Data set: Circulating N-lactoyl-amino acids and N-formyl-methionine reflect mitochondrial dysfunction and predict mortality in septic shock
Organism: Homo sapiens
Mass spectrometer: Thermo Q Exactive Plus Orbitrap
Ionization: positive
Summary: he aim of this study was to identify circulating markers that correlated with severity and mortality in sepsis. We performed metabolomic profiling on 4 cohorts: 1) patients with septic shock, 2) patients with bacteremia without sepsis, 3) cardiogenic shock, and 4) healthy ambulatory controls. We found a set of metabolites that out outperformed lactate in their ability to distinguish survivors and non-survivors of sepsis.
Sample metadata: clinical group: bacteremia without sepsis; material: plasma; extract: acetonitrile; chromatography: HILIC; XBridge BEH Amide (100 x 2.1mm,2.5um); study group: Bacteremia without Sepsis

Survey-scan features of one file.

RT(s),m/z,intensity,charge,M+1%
309,365.105,7.0e5,-,-
309,156.077,6.7e5,-,-
309,147.076,5.0e5,-,-
309,203.066,3.0e5,-,-
309,110.071,2.9e5,-,-
309,172.072,2.0e5,-,-
309,179.043,1.7e5,-,-
309,203.102,1.7e5,-,-
309,406.116,1.7e5,-,-
309,183.052,1.5e5,-,-
309,413.096,1.5e5,-,-
309,194.048,1.3e5,-,-
309,209.086,1.3e5,-,-
309,247.079,1.2e5,-,-
309,185.056,1.2e5,-,-
310,145.050,1.1e6,-,-
310,554.144,9.6e5,1,24
310,89.042,7.3e5,-,-
310,169.061,7.3e5,-,-
310,151.070,6.0e5,-,-
310,284.134,5.9e5,-,-
310,238.074,5.2e5,-,-
310,161.092,4.9e5,-,-
310,127.039,4.9e5,-,-
310,334.093,4.9e5,-,-
310,119.049,4.3e5,-,-
310,133.032,4.3e5,-,-
310,175.071,4.2e5,-,-
310,130.050,4.2e5,-,-
310,328.139,4.2e5,-,-
310,168.096,4.1e5,-,-
310,144.066,3.7e5,-,-
310,177.033,3.7e5,-,-
310,371.126,3.7e5,-,-
310,123.055,3.1e5,-,-
310,205.097,2.9e5,-,-
310,184.072,2.9e5,-,-
310,158.045,2.7e5,-,-
310,340.113,2.7e5,-,-
310,169.080,1.9e5,-,-
310,236.103,1.8e5,-,-
310,339.038,1.7e5,-,-
310,392.166,1.5e5,-,-
310,144.982,1.5e5,-,-
310,104.053,1.4e5,-,-
310,477.213,1.3e5,-,-
310,185.103,1.3e5,-,-
310,207.066,1.3e5,-,-
310,317.098,1.1e5,-,-
310,178.071,8.5e4,-,-
312,346.222,1.5e6,1,18
312,162.076,8.1e5,-,-
312,120.081,6.8e5,-,-
312,145.061,6.6e5,-,-
312,97.028,6.0e5,-,-
312,317.056,5.8e5,-,-
312,163.060,3.9e5,-,-
312,102.045,3.1e5,-,-
312,342.139,3.0e5,-,-
312,188.071,2.6e5,-,-
312,269.074,2.4e5,-,-
312,429.173,2.2e5,-,-
312,390.105,2.2e5,-,-
312,239.106,2.1e5,-,-
312,133.059,1.8e5,-,-
312,458.202,1.8e5,-,-
312,109.029,1.7e5,-,-
312,107.049,5.6e4,-,-
313,347.095,9.7e5,-,-
313,211.077,7.3e5,-,-
313,281.113,6.3e5,-,-
313,254.088,4.9e5,-,-
313,218.139,4.7e5,-,-
313,315.082,3.9e5,-,-
313,88.039,2.8e5,-,-
313,390.137,2.8e5,-,-
313,165.058,2.3e5,-,-
313,224.059,2.0e5,-,-
313,281.164,2.0e5,-,-
313,195.038,1.9e5,-,-
313,105.068,1.7e5,-,-
313,82.945,1.3e5,-,-
313,291.119,1.2e5,-,-
313,167.090,1.1e5,-,-
313,153.066,9.8e4,-,-
313,163.042,9.4e4,-,-
313,124.039,8.1e4,-,-
313,227.045,7.0e4,-,-
314,132.066,1.5e6,-,-
314,197.053,7.3e5,-,-
314,319.100,5.2e5,-,-
314,387.163,5.2e5,-,-
314,194.118,5.1e5,-,-
314,80.948,3.8e5,-,-
314,74.060,3.8e5,-,-
314,261.088,2.7e5,-,-
314,285.116,2.6e5,-,-
314,85.040,2.2e5,-,-
314,308.152,1.9e5,-,-
314,199.001,1.0e5,-,-
314,152.071,9.7e4,-,-
314,223.081,9.6e4,-,-
314,98.071,7.0e4,-,-
315,142.086,8.3e5,-,-
315,190.107,7.3e5,-,-
315,164.092,6.6e5,-,-
315,332.141,6.4e5,-,-
315,146.092,5.7e5,-,-
315,208.118,3.6e5,-,-
315,138.055,2.0e5,-,-
315,307.026,1.8e5,-,-
315,175.119,1.1e5,-,-
315,210.073,1.1e5,-,-
315,258.119,1.0e5,-,-
316,205.118,1.4e6,1,12
316,302.121,1.1e6,-,-
316,321.082,8.6e5,-,-
316,215.139,8.2e5,1,11
316,271.092,7.4e5,-,-
316,191.018,7.1e5,-,-
316,202.082,5.5e5,-,-
316,189.123,5.2e5,-,-
316,245.083,5.0e5,-,-
316,235.025,3.7e5,-,-
316,147.113,3.5e5,-,-
316,191.103,3.3e5,-,-
316,112.051,3.3e5,-,-
316,81.045,3.1e5,-,-
316,139.050,2.4e5,-,-
316,359.037,2.4e5,-,-
316,222.079,2.3e5,-,-
316,172.097,2.1e5,-,-
316,208.064,1.9e5,-,-
316,161.038,1.7e5,-,-
316,244.093,1.7e5,-,-
316,402.126,1.6e5,-,-
316,192.102,1.4e5,-,-
316,170.092,1.4e5,-,-
316,194.102,1.3e5,-,-
316,397.111,1.3e5,-,-
316,136.062,9.5e4,-,-
316,110.060,8.6e4,-,-
316,418.156,8.5e4,-,-
316,265.105,7.9e4,-,-
316,97.040,7.1e4,-,-
317,334.140,9.3e5,-,-
317,258.109,3.8e5,-,-
317,213.123,2.8e5,-,-
317,74.024,2.5e5,-,-
317,226.155,2.2e5,-,-
317,262.129,1.6e5,-,-
317,176.092,1.5e5,-,-
317,149.100,1.5e5,-,-
317,170.081,6.7e4,-,-
319,114.092,1.5e6,1,6
319,102.055,1.3e6,-,-
319,245.161,7.8e5,1,11
319,88.076,6.6e5,-,-
319,337.064,6.4e5,-,-
319,210.062,4.0e5,-,-
319,227.103,3.4e5,-,-
319,195.032,2.7e5,-,-
319,227.139,2.6e5,-,-
319,188.092,2.5e5,-,-
319,170.033,2.1e5,-,-
319,220.064,1.5e5,-,-
319,232.118,6.7e4,-,-
320,406.117,1.4e6,-,-
320,417.198,1.1e6,1,18
320,213.043,6.1e5,-,-
320,245.150,3.0e5,-,-
320,230.186,2.2e5,-,-
320,306.155,2.1e5,-,-
320,149.023,2.1e5,-,-
320,255.107,2.1e5,-,-
320,337.142,1.8e5,-,-
320,272.134,1.7e5,-,-
320,178.107,1.4e5,-,-
320,236.149,1.1e5,-,-
320,240.098,9.2e4,-,-
320,243.134,7.8e4,-,-
320,309.102,7.5e4,-,-
320,206.102,7.0e4,-,-
320,230.139,6.4e4,-,-
321,249.037,9.7e5,-,-
321,279.048,4.0e5,-,-
321,93.065,3.5e5,-,-
321,117.066,3.3e5,-,-
321,91.058,2.3e5,-,-
321,75.055,2.2e5,-,-
321,131.082,1.3e5,-,-
321,76.076,1.3e5,-,-
321,117.102,7.7e4,-,-
321,101.071,6.6e4,-,-
321,88.022,5.6e4,-,-
322,245.107,6.0e5,-,-
322,375.098,2.4e5,-,-
322,97.076,1.5e5,-,-
322,200.128,1.2e5,-,-
323,185.999,1.3e6,-,-
